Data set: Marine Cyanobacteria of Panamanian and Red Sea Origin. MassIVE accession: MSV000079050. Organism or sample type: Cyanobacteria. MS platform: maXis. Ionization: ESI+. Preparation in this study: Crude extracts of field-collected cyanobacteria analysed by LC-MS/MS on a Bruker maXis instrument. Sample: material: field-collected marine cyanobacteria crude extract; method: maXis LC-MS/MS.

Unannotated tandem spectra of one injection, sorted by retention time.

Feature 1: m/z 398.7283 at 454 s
100.1106 11
165.0907 7
237.0887 9
239.1125 6
252.1595 6
271.1572 17
298.1470 10
301.1389 13
314.1812 10
316.1903 6
324.6971 6
327.1800 9
368.7190 7
382.6537 7
382.7156 17
383.2165 19
384.7418 6
398.7293 100

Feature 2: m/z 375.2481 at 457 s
161.0920 3
223.1062 5
229.1082 5
238.1085 5
375.2514 100

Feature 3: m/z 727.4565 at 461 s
331.1593 4
364.2193 6
375.2537 5
380.2537 5
383.2053 4
388.2378 5
406.2687 5
419.1939 5
420.2327 6
453.2572 5
710.4565 7
724.4706 4
727.4568 100

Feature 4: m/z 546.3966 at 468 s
121.0641 29
122.0697 12
133.0870 22
134.0953 13
142.0850 13
165.0899 16
171.0647 11
177.1127 19
221.1430 11
247.2021 27
248.2112 17
291.2293 21
292.2291 12
403.2326 21
404.2357 15
529.3719 100
530.3735 31
546.3947 98

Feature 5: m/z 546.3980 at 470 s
107.0515 20
114.0889 26
121.0649 27
134.0961 20
135.0758 19
147.0815 24
149.0926 22
177.1139 16
209.1214 19
247.2065 31
356.2394 16
396.0829 15
403.2304 25
478.4782 15
529.3757 100
530.2045 15
530.3718 41
546.3986 53

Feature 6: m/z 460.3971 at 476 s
111.0400 20
117.0695 12
127.0365 8
144.1024 11
155.1073 10
156.0805 10
165.0859 12
175.0837 12
209.1083 9
215.0872 8
309.1899 10
315.1801 32
337.1556 16
361.2258 10
377.1901 15
441.3232 45
458.3485 14
460.3972 100

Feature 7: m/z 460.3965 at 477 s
262.9376 11
315.1837 19
337.1585 16
355.2117 11
403.4952 13
441.3185 30
442.3234 13
457.0969 11
457.2997 15
460.4004 100

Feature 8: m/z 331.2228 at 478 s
104.9985 6
106.0764 4
112.8622 6
131.0811 5
240.2676 12
269.7666 7
293.2215 5
328.6748 10
331.2246 100

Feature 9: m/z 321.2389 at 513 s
105.0704 6
111.0414 6
119.0877 8
129.0672 7
131.0882 11
133.1030 12
143.0912 6
147.1031 8
163.1136 8
165.0676 8
189.1196 6
219.1694 7
237.1668 9
275.1966 10
276.2060 5
309.1728 6
319.2145 14
321.2414 100

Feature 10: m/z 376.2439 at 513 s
151.1492 9
291.1585 5
292.1687 8
309.1746 16
310.1812 9
316.2251 9
321.2369 6
342.1138 8
374.2253 7
374.2510 11
376.2451 100

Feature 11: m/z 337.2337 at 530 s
110.9760 4
123.0775 3
149.0947 4
149.1367 3
165.0819 5
166.0956 5
194.1298 5
207.0996 16
218.0614 3
221.1193 4
234.1249 4
235.1304 100
235.1813 4
236.1319 15
277.2099 5
317.2064 4
335.2573 5
337.2357 44

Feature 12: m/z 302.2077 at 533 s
133.1030 8
135.1166 12
143.0846 9
147.1216 10
149.1308 8
157.0986 8
173.1338 19
183.1133 7
201.1279 11
202.1311 9
207.1419 12
219.1377 14
237.1918 7
243.1867 8
261.1861 12
267.2070 9
285.2199 18
302.2081 100

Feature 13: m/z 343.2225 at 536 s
135.0802 9
141.0804 8
143.0876 10
157.1004 12
165.0603 8
169.1043 9
173.1314 11
185.1311 10
187.1486 7
205.1282 7
223.0618 7
229.1625 7
239.1786 10
240.2370 8
299.1992 13
325.2373 8
341.1804 39
343.2241 100

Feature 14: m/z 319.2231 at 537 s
107.0835 8
125.0668 8
135.1148 7
145.0972 5
159.1154 8
161.0252 7
161.0954 8
173.1346 6
177.1260 10
257.1925 9
275.1964 12
315.1646 6
319.2251 100

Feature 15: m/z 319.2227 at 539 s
109.0997 7
129.0730 8
133.1004 13
145.1124 8
149.1330 6
157.0913 6
165.8406 7
167.0876 7
169.0547 6
175.1045 6
189.1038 8
191.1454 5
246.1546 7
275.1988 17
303.2225 6
308.2209 8
317.1802 10
319.2253 100

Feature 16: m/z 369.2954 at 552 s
121.1039 8
129.0687 7
136.1074 7
171.1108 7
181.1189 13
186.0963 7
204.0914 7
209.1282 7
211.1186 8
212.1013 7
227.1795 7
256.2958 8
279.2065 14
313.1881 7
335.2602 8
366.3070 6
367.2197 8
369.2953 100

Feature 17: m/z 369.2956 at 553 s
119.0823 11
131.0839 12
143.0905 12
147.1252 12
157.0944 13
175.1445 10
181.0960 14
247.1724 14
247.9453 12
265.1964 20
283.3054 11
293.1819 14
311.1803 13
325.2204 13
339.6611 13
360.2821 13
367.2230 58
369.2961 100

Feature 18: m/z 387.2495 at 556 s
135.1207 12
145.1041 9
177.0858 9
178.0938 13
183.1158 11
217.1215 40
218.1308 12
219.1001 9
247.1312 17
258.1585 100
259.1302 24
259.1646 19
260.1324 13
299.1611 85
300.1605 11
301.1679 9
369.2383 25
387.2501 68

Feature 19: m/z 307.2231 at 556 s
135.1261 4
137.1069 5
165.1280 5
175.0783 5
175.1494 4
305.2515 13
305.2957 5
307.2239 100

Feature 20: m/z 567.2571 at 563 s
299.1110 6
331.1675 10
367.2015 7
370.1910 9
407.2180 7
421.1990 8
435.2186 8
450.2365 7
477.2274 7
493.2516 9
494.2476 8
495.2738 12
503.2404 7
523.2596 25
538.2634 14
549.2531 13
551.2510 7
567.2608 100

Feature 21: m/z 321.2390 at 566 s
105.0678 8
106.0712 6
107.0856 9
133.1009 8
135.1139 6
149.1365 6
156.0643 5
159.1164 5
173.1326 6
177.0205 5
205.0540 5
259.2110 6
277.2152 18
278.2206 5
289.2205 5
300.1906 6
319.2206 14
321.2412 100

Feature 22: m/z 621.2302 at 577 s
321.2416 37
420.2281 40
445.2267 24
451.2143 100
466.2351 50
492.2163 58
493.2577 45
494.2626 34
503.2357 52
509.2224 27
521.2549 62
523.2374 43
538.2557 92
539.2579 36
547.2353 40
565.2444 67
566.2489 31
621.2278 52

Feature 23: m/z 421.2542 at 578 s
125.0627 2
135.0426 2
153.0541 11
154.0530 2
171.0641 3
179.1199 3
207.1227 2
222.1537 2
230.1450 2
321.2407 3
322.2544 3
341.3027 2
365.2508 2
419.2353 2
419.3513 2
421.2572 100

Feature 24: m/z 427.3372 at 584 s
95.0849 6
175.1498 13
189.1035 8
195.0976 12
313.1329 8
348.2575 7
425.2716 5
427.3393 100

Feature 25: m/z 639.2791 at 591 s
452.2291 7
465.2255 8
466.2300 14
467.2415 10
492.2175 9
493.2576 13
503.2454 16
504.2429 9
521.2561 11
526.1838 7
537.2511 8
538.2556 19
539.2662 11
565.2487 18
566.2438 8
581.2435 13
637.2953 16
639.2789 100

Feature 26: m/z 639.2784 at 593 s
451.2129 12
452.2145 7
465.2316 10
466.2353 17
492.2155 8
493.2568 9
494.2655 9
503.2418 11
521.2580 12
522.2589 6
523.2364 9
537.2495 6
538.2565 31
539.2622 12
547.2361 10
565.2452 20
566.2490 14
639.2802 100

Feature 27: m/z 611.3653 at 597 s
133.0976 7
146.9805 8
147.1142 6
293.1984 8
402.2700 6
419.2786 38
420.2816 12
421.2808 6
449.3270 7
472.7047 8
499.2419 72
500.2510 15
501.2529 12
516.5859 7
554.3978 6
608.2592 7
609.2668 12
611.3673 100

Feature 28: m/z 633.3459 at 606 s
147.0794 7
214.9987 7
230.0453 8
256.1517 9
269.1009 11
323.2531 11
357.2752 12
362.2029 8
396.1623 8
419.2714 12
457.7139 8
464.2309 7
521.2249 14
552.4267 7
575.3385 8
576.3656 8
631.4475 9
633.3486 100

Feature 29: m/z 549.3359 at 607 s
189.1258 5
207.0596 8
217.1238 5
225.0712 13
281.0941 6
307.0916 19
308.0935 5
325.0802 4
332.2205 8
335.2919 6
422.3553 6
434.2402 9
489.3177 6
514.3563 6
546.3022 4
546.3703 19
547.3725 11
549.3407 100

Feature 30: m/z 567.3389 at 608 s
117.0371 9
127.0361 5
146.9823 12
159.1190 5
177.1343 6
234.1552 5
255.0958 6
300.1630 5
317.2541 9
375.2519 97
376.2508 7
424.2415 6
437.1985 11
455.2167 76
456.2229 20
457.2215 5
565.3326 10
567.3411 100

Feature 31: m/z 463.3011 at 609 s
143.0501 4
147.1169 3
165.0857 5
336.8704 3
351.1755 4
463.3038 100

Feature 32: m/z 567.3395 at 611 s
171.1194 5
219.2064 8
239.2318 8
267.1499 7
275.2747 7
293.2728 6
295.1021 5
301.2804 6
320.2278 5
375.2514 54
376.2533 19
438.2043 6
455.2166 75
456.2231 9
551.5128 7
564.4205 7
565.3157 7
567.3422 100

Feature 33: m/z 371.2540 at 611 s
151.1585 6
157.0173 8
234.9030 8
277.2095 8
285.0091 7
323.2529 12
333.2819 6
355.0693 9
369.3081 6
369.7216 8
371.2583 100

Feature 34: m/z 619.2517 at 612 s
474.2373 27
475.2123 27
485.2314 46
503.2420 28
521.2524 20
529.2601 20
535.2256 21
545.2162 29
546.2352 24
549.2527 29
550.2534 58
551.2648 24
559.2339 56
560.2333 34
605.2794 36
616.4030 27
617.4206 35
619.2509 100

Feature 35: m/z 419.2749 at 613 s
358.3144 9
400.2957 5
417.2928 15
419.2756 100

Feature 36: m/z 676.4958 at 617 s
209.1878 6
238.2510 27
244.2256 7
256.2645 49
270.2831 6
274.2750 5
351.2863 23
464.4439 6
482.4569 54
483.4597 18
484.4623 6
500.4668 100
501.4705 37
502.4718 6
658.4709 9
658.5054 7
659.4794 7
676.5016 27

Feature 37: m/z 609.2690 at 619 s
419.2755 8
435.2097 7
435.2578 10
461.2280 7
462.2445 7
463.2218 10
464.2118 9
477.2216 9
478.2412 8
533.2515 15
534.2531 18
535.2684 30
536.2740 8
550.2560 37
551.2529 15
561.2418 8
607.2926 100
609.2708 55

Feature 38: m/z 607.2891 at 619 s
283.2723 6
419.2761 6
449.8253 5
461.2331 7
463.2082 5
464.2245 8
477.2299 5
489.2621 6
506.2737 5
533.2556 18
534.2557 6
535.2673 19
550.2565 23
551.2655 11
563.2648 6
604.3877 9
605.4148 7
607.2900 100

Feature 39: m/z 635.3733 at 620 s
460.2617 19
477.2234 22
491.2034 19
501.2231 17
503.2435 31
519.2366 21
531.2433 21
532.2520 23
536.2386 36
549.2462 38
559.2382 19
565.2520 20
591.2569 23
632.4119 25
633.3475 20
633.4025 22
633.4474 31
635.3749 100

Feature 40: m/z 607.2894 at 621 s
340.2187 4
407.2206 4
419.2796 5
447.2119 4
450.2576 4
461.2282 5
463.2159 9
477.2270 5
487.2454 4
533.2518 25
534.2600 11
535.2689 25
536.2685 7
537.2617 4
550.2575 30
551.2587 15
579.2783 4
607.2910 100

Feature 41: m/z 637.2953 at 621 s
357.7350 10
473.2504 12
485.2267 11
501.2383 16
503.2426 11
515.2382 13
519.2285 11
521.2393 15
531.2378 36
532.2339 28
536.2478 11
549.2488 50
550.2512 20
559.2408 16
591.2615 14
605.2825 14
635.3745 24
637.3006 100

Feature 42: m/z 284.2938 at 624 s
95.0839 6
107.0854 8
113.8597 6
129.1037 6
135.1190 6
149.1317 14
151.1535 5
153.1231 6
157.1271 6
163.1463 7
169.0833 6
191.1785 9
195.1708 17
227.2053 6
247.2420 14
265.2552 11
266.2495 7
284.2952 100

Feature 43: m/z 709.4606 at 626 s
160.1240 2
177.1656 2
191.1467 2
231.1378 2
262.1288 2
278.1973 3
381.2879 2
564.5684 3
650.2932 2
667.4297 2
698.8508 2
705.5044 4
706.4407 2
706.5192 2
707.4714 3
709.4655 100

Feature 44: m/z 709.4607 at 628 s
209.1927 1
278.1260 1
282.2021 1
283.2924 1
349.2704 3
353.3007 1
367.3344 1
381.2981 1
503.3239 1
594.6155 1
666.5837 1
667.4257 2
699.6198 1
705.4890 1
706.5112 1
707.4073 1
707.5240 1
709.4650 100

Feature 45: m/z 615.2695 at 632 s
114.0400 9
134.0571 7
138.0868 7
168.1020 8
327.2703 7
421.2339 6
455.2010 7
458.2055 7
527.2208 10
528.2241 15
530.2183 8
587.2358 18
588.2487 16
589.2310 8
598.4902 6
612.4362 7
613.3370 15
615.2725 100

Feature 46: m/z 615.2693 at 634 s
134.0894 7
173.0684 7
185.1399 8
254.0991 6
308.1613 7
311.1255 8
441.1790 9
455.2003 13
456.1973 6
513.2069 12
527.2179 8
528.2227 11
529.2191 6
541.2306 11
587.2332 15
612.3663 9
613.3391 7
615.2739 100

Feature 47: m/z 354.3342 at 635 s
157.1270 3
268.2990 12
282.3149 6
283.3157 4
294.3172 5
295.3248 5
312.3268 9
313.3299 5
341.2779 4
352.2268 5
354.3373 100

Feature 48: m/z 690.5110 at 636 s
109.0974 7
119.0835 6
226.2159 6
238.2525 7
244.2271 19
245.2247 10
252.2681 24
253.2718 12
270.2796 54
271.2827 14
288.2905 6
478.4599 16
496.4696 98
497.4734 41
498.4832 10
514.4826 100
515.4869 46
690.5128 36

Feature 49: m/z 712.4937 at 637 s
121.1039 8
223.1447 8
278.2421 10
283.2179 6
349.2707 6
349.3213 12
391.2773 6
437.1124 8
536.4616 33
537.4683 8
709.4561 8
710.4664 6
710.5873 9
710.6927 6
712.4967 100

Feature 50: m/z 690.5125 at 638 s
226.2195 4
244.2277 16
252.2685 44
253.2712 9
256.2631 4
270.2789 39
271.2827 12
288.2895 4
478.4593 11
496.4709 81
497.4731 24
498.4761 5
514.4821 100
515.4858 34
516.4892 8
672.5009 10
673.5035 4
690.5117 34

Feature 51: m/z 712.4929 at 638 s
110.0653 4
149.0562 4
157.0122 4
239.1527 4
296.2661 6
301.1446 3
349.2728 5
536.4616 27
537.4695 11
538.4675 4
578.4765 5
650.2123 4
696.5745 4
707.3312 4
709.4452 4
709.4837 6
710.5954 4
712.4959 100

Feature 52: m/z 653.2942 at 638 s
283.2584 13
457.3016 12
515.2385 20
521.2482 11
531.2339 22
533.2442 11
549.2427 31
550.2519 17
551.2523 11
552.2639 13
559.2300 15
565.2374 53
595.2766 11
605.2819 14
650.4179 17
651.3146 100
651.4272 17
653.2966 57

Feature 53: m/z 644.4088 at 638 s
274.1515 8
331.2596 11
332.2630 9
335.2927 100
336.2960 18
352.2529 7
360.1398 9
472.2576 11
488.4238 7
488.9325 6
500.2069 7
528.8860 8
562.2880 7
584.3740 10
641.2847 14
641.3378 6
642.4775 5
644.4137 38

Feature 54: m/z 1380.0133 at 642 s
496.4763 39
497.4729 17
514.4159 5
514.4825 79
515.4869 31
516.4872 10
517.4880 4
654.5024 3
672.5024 5
673.5049 8
690.5151 100
691.5155 45
692.4172 3
692.5134 20
693.5004 5
694.5489 5

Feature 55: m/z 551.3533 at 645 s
85.9708 9
133.0665 13
151.0764 8
185.0811 17
190.1334 8
205.0818 12
207.0643 8
251.0923 13
254.0740 9
281.1407 10
310.1616 10
316.3426 8
377.2054 7
437.2032 15
439.2238 8
549.2389 16
549.3420 100
551.3534 69

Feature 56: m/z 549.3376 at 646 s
161.0567 7
163.0735 5
175.1573 6
179.0650 8
185.0811 7
189.0654 6
197.0807 5
207.0630 9
225.0771 12
240.1936 8
251.0945 11
267.0829 6
308.1630 5
438.2119 5
489.3286 10
529.3974 5
547.3876 5
549.3376 100

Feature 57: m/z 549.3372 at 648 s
133.0645 11
161.0562 14
163.0700 12
179.0713 27
185.0783 9
189.0531 10
207.0655 15
225.0754 21
269.0973 8
325.2368 7
363.0129 8
377.1942 21
437.2137 9
438.2251 11
489.3208 14
547.3397 7
547.4607 7
549.3416 100

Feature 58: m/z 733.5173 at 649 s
134.0450 10
180.0302 18
198.0403 12
265.2163 10
266.2483 11
272.2538 28
275.2044 13
292.2253 12
294.2408 10
362.2361 11
408.2486 13
425.2596 16
426.2529 11
443.2683 14
480.2944 9
715.5096 17
731.4714 14
733.5179 100

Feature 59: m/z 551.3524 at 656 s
121.0625 13
137.0559 12
165.0569 7
167.0687 13
179.0704 6
184.0700 8
207.0624 14
225.0775 10
226.0839 11
325.0817 6
437.2383 7
478.2236 8
491.3431 7
534.4748 9
548.3933 7
549.2510 17
549.3414 67
551.3547 100

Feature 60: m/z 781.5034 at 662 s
185.0433 7
282.2815 6
315.1049 12
357.1540 13
495.2928 19
509.2726 8
511.2533 10
525.2724 7
565.2636 7
567.3117 51
568.3196 18
569.3193 7
602.5347 13
609.3595 9
610.3683 6
763.4909 6
779.5717 11
781.5101 100

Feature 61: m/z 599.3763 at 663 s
95.0508 13
109.0279 10
127.0755 11
137.1304 14
139.1125 13
201.1099 17
271.1148 17
311.2576 100
312.2606 31
345.1563 51
346.1597 12
346.2322 10
437.3277 39
438.3281 16
439.3322 15
581.3697 57
582.3675 18
599.3784 21

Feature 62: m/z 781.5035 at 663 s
185.0424 13
202.0435 7
301.0899 7
311.2516 11
315.1023 11
357.1514 23
429.1758 8
457.2029 7
495.2942 33
496.2956 10
511.2537 8
525.2659 10
567.3141 85
568.3195 20
569.3167 7
609.3573 7
779.5681 8
781.5078 100

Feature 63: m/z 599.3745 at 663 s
139.1077 9
143.0718 8
173.0427 7
201.1122 17
219.2115 8
271.1135 8
311.2584 100
312.2610 30
345.1530 59
346.1624 9
347.1637 8
437.3258 48
438.3327 15
581.3693 69
582.3721 34
582.4930 7
597.2103 7
599.3813 27

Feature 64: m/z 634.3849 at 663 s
264.2682 10
422.2550 10
473.2324 14
516.3385 11
535.3116 27
545.2551 29
549.2741 10
559.2701 53
560.2742 13
573.2526 12
578.3067 13
587.2596 19
619.2897 45
620.2961 10
631.3996 12
631.5138 12
632.4119 47
634.3893 100

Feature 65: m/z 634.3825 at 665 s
166.0583 6
248.1383 8
293.1732 20
294.1739 7
319.1877 7
413.2032 9
504.2443 6
535.3184 43
536.3218 13
537.3184 11
538.3154 6
545.2505 11
559.2682 6
560.2556 6
631.4190 10
631.5079 7
632.4144 31
634.3864 100

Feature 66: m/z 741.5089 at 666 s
121.1031 15
135.1170 13
201.1103 18
233.1899 16
301.2182 13
311.2552 100
312.2594 30
325.2360 27
329.2845 12
413.2481 17
451.3409 12
561.4557 28
562.4547 16
579.4598 26
723.5077 18
724.5053 12
739.5037 21
741.5117 28

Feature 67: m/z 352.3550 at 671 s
135.1116 12
268.2577 7
352.3584 100

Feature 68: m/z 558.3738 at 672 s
153.0529 10
181.1238 9
208.1229 11
209.1354 11
236.1287 18
254.1365 11
274.1045 11
276.1281 10
305.1658 12
334.1258 10
336.1395 9
369.2246 11
388.2474 8
446.2497 13
447.2461 10
448.2706 18
556.3996 9
558.3741 100

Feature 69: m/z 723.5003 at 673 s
109.0297 48
121.1020 14
135.1150 19
141.1271 23
201.1166 21
213.1539 15
237.2181 17
309.2412 17
311.2565 66
312.2632 17
419.2794 21
437.3310 31
547.3599 27
561.4567 16
685.4244 15
719.4911 16
721.5020 16
723.5028 100

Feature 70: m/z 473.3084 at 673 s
107.0514 10
125.0596 18
135.0461 25
136.0482 13
152.0776 15
153.0546 70
154.0570 12
155.0658 11
171.0642 100
172.0718 10
283.1866 27
284.1888 21
311.2532 22
312.2724 27
324.8841 10
374.3490 10
417.3005 11

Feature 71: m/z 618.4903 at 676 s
100.0385 14
118.0477 11
130.0512 9
135.1164 8
197.1113 10
219.1221 7
251.0970 8
264.2223 8
293.2058 8
310.2414 20
311.0173 7
328.2489 11
373.2714 9
582.4670 15
600.4799 18
601.4836 17
602.5191 7
618.4924 100

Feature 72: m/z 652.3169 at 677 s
422.2500 8
459.2171 10
460.2215 15
473.2353 10
474.2378 10
485.2378 8
503.2502 8
504.2474 11
549.2883 10
559.2717 72
560.2736 41
561.2811 14
579.2921 10
587.2666 24
588.2740 9
633.3087 28
634.3105 14
652.3209 100

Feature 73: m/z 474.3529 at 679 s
97.0579 5
105.0027 5
107.0516 9
125.0592 8
126.0652 6
135.0421 5
153.0539 28
169.1196 6
171.0677 30
172.0681 6
189.0727 4
197.0812 8
283.1918 9
305.1695 5
365.1941 5
417.3011 6
472.3331 18
474.3544 100

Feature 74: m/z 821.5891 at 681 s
184.0761 6
241.1346 8
278.1682 6
313.2669 8
429.2459 15
592.1783 9
666.3678 9
818.4741 6
818.5519 8
818.6144 10
819.5389 10
821.5932 100
